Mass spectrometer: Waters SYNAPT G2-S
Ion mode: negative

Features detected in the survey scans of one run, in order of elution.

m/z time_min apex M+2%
159.029 0.76 1.4e3 -
181.071 0.76 6.6e2 -
145.014 0.84 9.1e2 -
247.838 0.90 1.3e3 -
174.040 0.98 1.2e3 -
292.958 0.98 1.0e3 -
483.830 0.98 8.2e2 -
168.890 0.98 7.0e2 -
279.906 0.98 5.6e2 -
383.045 0.98 4.3e2 -
228.940 1.04 1.3e3 -
568.940 1.04 1.2e3 -
271.055 1.04 9.6e2 -
370.905 1.04 8.2e2 -
109.030 1.04 7.7e2 -
270.959 1.04 6.4e2 -
666.911 1.04 6.4e2 -
180.033 1.04 6.2e2 -
155.951 1.04 3.5e2 -
408.998 1.10 1.2e3 -
270.108 1.10 1.2e3 -
213.001 1.10 1.1e3 -
268.997 1.10 1.1e3 -
280.990 1.10 9.8e2 -
343.026 1.10 8.8e2 -
280.973 1.10 7.8e2 -
463.101 1.10 7.7e2 -
160.061 1.10 6.8e2 -
418.987 1.10 5.8e2 -
173.093 1.10 5.8e2 -
248.968 1.18 1.1e3 -
284.088 1.18 6.8e2 -
180.913 1.18 4.4e2 -
342.940 1.24 1.3e3 -
219.999 1.24 1.2e3 -
245.094 1.24 9.1e2 -
327.083 1.24 7.5e2 -
141.019 1.24 7.0e2 -
157.014 1.24 6.1e2 -
154.062 1.32 1.4e3 -
418.109 1.32 1.2e3 -
257.077 1.32 9.8e2 -
270.950 1.32 7.1e2 -
252.948 1.32 5.2e2 -
151.001 1.32 4.5e2 -
234.002 1.37 1.0e3 -
289.056 1.37 9.3e2 -
323.038 1.37 7.4e2 -
186.930 1.37 7.0e2 -
190.011 1.37 5.0e2 -
289.085 1.37 3.7e2 -
238.895 1.37 3.7e2 -
172.061 1.37 3.3e2 -
267.015 1.37 3.1e2 -
168.029 1.45 1.5e3 -
343.066 1.45 1.3e3 -
166.013 1.45 1.3e3 -
267.073 1.45 1.1e3 -
536.045 1.45 7.4e2 -
183.028 1.45 7.1e2 -
423.994 1.45 5.6e2 -
302.977 1.45 5.3e2 -
254.925 1.45 3.6e2 -
108.046 1.51 1.5e3 -
229.069 1.51 1.2e3 -
280.027 1.51 7.9e2 -
198.040 1.51 7.6e2 -
171.027 1.51 7.5e2 -
451.105 1.51 6.0e2 -
273.094 1.51 5.2e2 -
259.081 1.51 4.6e2 -
130.088 1.51 4.3e2 -
242.067 1.51 4.2e2 -
344.038 1.51 3.0e2 -
265.032 1.57 1.4e3 -
102.056 1.57 9.4e2 -
232.997 1.57 6.6e2 -
311.037 1.65 9.5e2 -
174.956 1.65 8.3e2 -
145.930 1.65 5.3e2 -
130.966 1.65 4.6e2 -
213.087 1.71 1.2e3 -
339.029 1.71 9.9e2 -
188.092 1.84 1.2e3 -
371.082 1.84 8.5e2 -
355.063 1.92 1.4e3 -
259.987 1.92 1.3e3 -
129.019 1.92 1.2e3 -
200.986 1.92 7.8e2 -
332.044 1.98 1.4e3 -
139.040 1.98 1.1e3 -
171.066 1.98 1.0e3 -
304.049 1.98 8.6e2 -
136.040 1.98 7.1e2 -
403.123 1.98 5.7e2 -
401.107 2.04 1.4e3 -
187.061 2.04 1.3e3 -
103.004 2.04 1.1e3 -
320.078 2.04 7.4e2 -
209.043 2.12 1.4e3 -
